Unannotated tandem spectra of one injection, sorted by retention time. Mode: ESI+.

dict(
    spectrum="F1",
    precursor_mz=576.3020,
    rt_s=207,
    mass_to_charge=[109.040, 125.073, 136.040, 137.042, 149.075, 154.030, 244.105, 260.138, 261.140, 268.092, 291.184, 392.186, 393.188, 426.244, 427.247, 444.256, 445.258, 446.264, 573.320, 574.308, 576.301],
    int=[52, 83, 528, 36, 36, 64, 88, 798, 128, 47, 47, 159, 45, 233, 69, 999, 276, 50, 37, 44, 467]
)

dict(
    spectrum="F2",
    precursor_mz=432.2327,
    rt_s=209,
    mass_to_charge=[81.042, 107.061, 121.078, 123.032, 124.016, 125.073, 126.076, 149.075, 167.087, 184.061, 291.184, 429.297, 430.218, 430.263, 432.234],
    int=[47, 44, 58, 999, 229, 625, 60, 45, 31, 43, 93, 34, 55, 52, 52]
)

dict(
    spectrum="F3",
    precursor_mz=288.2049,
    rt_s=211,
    mass_to_charge=[85.001, 86.005, 144.081, 229.128, 288.206],
    int=[999, 41, 108, 93, 129]
)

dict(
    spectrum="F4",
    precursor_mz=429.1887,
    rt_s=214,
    mass_to_charge=[81.043, 95.060, 101.035, 107.060, 118.063, 121.078, 123.032, 123.057, 124.016, 125.020, 125.073, 145.080, 149.075, 156.118, 163.092, 167.088, 186.131, 198.131, 202.126, 230.122, 244.140, 258.156, 291.185, 410.248, 427.254],
    int=[41, 37, 34, 45, 43, 44, 159, 46, 999, 32, 539, 34, 59, 44, 40, 35, 41, 53, 34, 31, 41, 35, 50, 43, 64]
)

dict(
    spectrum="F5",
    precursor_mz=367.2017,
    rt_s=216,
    mass_to_charge=[125.000, 205.034, 306.196, 347.174, 348.209, 349.207, 365.185, 367.200],
    int=[34, 35, 38, 119, 218, 61, 999, 230]
)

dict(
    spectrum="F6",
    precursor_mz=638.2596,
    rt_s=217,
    mass_to_charge=[109.040, 136.040, 137.042, 149.075, 163.092, 291.184, 328.167, 365.186, 377.149, 379.166, 395.197, 408.236, 426.245, 427.248, 428.252, 635.348, 636.371, 638.259],
    int=[42, 359, 30, 43, 33, 91, 35, 64, 50, 31, 38, 83, 999, 292, 47, 50, 69, 667]
)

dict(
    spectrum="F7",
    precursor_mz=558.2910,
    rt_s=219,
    mass_to_charge=[109.040, 136.040, 149.075, 273.173, 291.184, 408.233, 426.244, 427.248, 428.251, 558.292],
    int=[33, 245, 45, 31, 74, 64, 999, 271, 42, 229]
)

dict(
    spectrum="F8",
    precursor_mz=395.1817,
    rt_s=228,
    mass_to_charge=[158.099, 163.092, 182.171, 184.114, 192.085, 200.184, 207.083, 208.086, 211.060, 212.064, 228.180, 236.151, 242.196, 303.146, 304.151, 330.195, 331.180, 332.184, 334.195, 343.147, 348.209, 361.154, 375.169, 376.203, 377.166, 377.209, 378.220, 393.182],
    int=[76, 68, 165, 69, 146, 347, 624, 76, 999, 114, 69, 74, 94, 430, 130, 77, 160, 123, 92, 92, 162, 278, 146, 357, 100, 85, 75, 925]
)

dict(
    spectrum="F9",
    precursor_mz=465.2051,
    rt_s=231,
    mass_to_charge=[107.024, 125.072, 144.026, 149.075, 156.990, 163.093, 165.068, 193.104, 205.102, 207.082, 208.087, 281.087, 291.184, 303.148, 304.149, 313.167, 331.178, 332.183, 349.190, 350.193, 434.211, 445.299, 447.195, 448.220, 462.283, 463.236, 463.278, 465.204],
    int=[67, 104, 63, 105, 284, 83, 80, 62, 111, 984, 123, 228, 65, 117, 57, 95, 599, 132, 834, 152, 73, 80, 103, 69, 66, 83, 77, 999]
)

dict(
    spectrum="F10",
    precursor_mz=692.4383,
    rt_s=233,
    mass_to_charge=[88.049, 100.050, 118.063, 119.065, 163.092, 339.151, 341.166, 349.193, 351.206, 361.190, 363.167, 365.158, 367.173, 381.166, 383.167, 384.231, 395.215, 413.228, 595.363, 596.366, 689.394, 690.413, 692.438],
    int=[50, 81, 999, 66, 34, 37, 36, 33, 128, 50, 52, 65, 53, 38, 38, 31, 38, 34, 82, 40, 34, 45, 219]
)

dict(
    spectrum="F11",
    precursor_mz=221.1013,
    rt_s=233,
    mass_to_charge=[79.027, 81.006, 81.043, 91.027, 93.043, 95.023, 105.009, 105.045, 109.004, 110.010, 117.046, 119.062, 123.021, 129.047, 131.063, 133.042, 142.057, 147.059, 151.018, 157.081, 193.105],
    int=[40, 291, 30, 122, 32, 75, 47, 142, 999, 88, 33, 94, 342, 76, 47, 63, 39, 35, 201, 46, 47]
)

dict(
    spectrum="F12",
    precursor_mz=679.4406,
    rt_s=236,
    mass_to_charge=[102.066, 207.083, 345.159, 349.191, 351.206, 352.209, 353.217],
    int=[61, 127, 52, 61, 999, 222, 58]
)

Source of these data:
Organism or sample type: Cantharellus cascadensis
Instrument: impact HD
Run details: setting: wild collected, mushroom festival, rural; extract: methanol; material: mushroom fruiting body tissue
Study: Mount Pisgah Mushrooms 2019 Samples
